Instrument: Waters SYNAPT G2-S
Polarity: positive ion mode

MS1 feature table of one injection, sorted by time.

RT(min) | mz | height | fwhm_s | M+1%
14.24 | 162.938 | 2.5e2 | 28 | -
14.24 | 323.828 | 2.2e2 | 36 | -
14.24 | 266.836 | 2.0e2 | 40 | -
14.30 | 193.934 | 4.8e2 | 41 | -
14.30 | 248.359 | 4.5e2 | 53 | -
14.38 | 206.949 | 6.2e2 | 43 | -
14.38 | 219.935 | 6.2e2 | 31 | -
14.38 | 256.883 | 4.5e2 | 33 | -
14.38 | 335.855 | 3.3e2 | 28 | -
14.38 | 156.968 | 2.9e2 | 28 | -
14.38 | 363.793 | 2.5e2 | 31 | -
14.38 | 309.860 | 2.3e2 | 36 | -
14.43 | 379.783 | 4.0e2 | 41 | -
14.43 | 412.751 | 2.7e2 | 28 | -
14.49 | 289.904 | 2.5e2 | 44 | -
14.49 | 389.814 | 1.8e2 | 28 | -
14.57 | 260.888 | 3.5e2 | 40 | -
14.57 | 180.920 | 2.2e2 | 20 | -
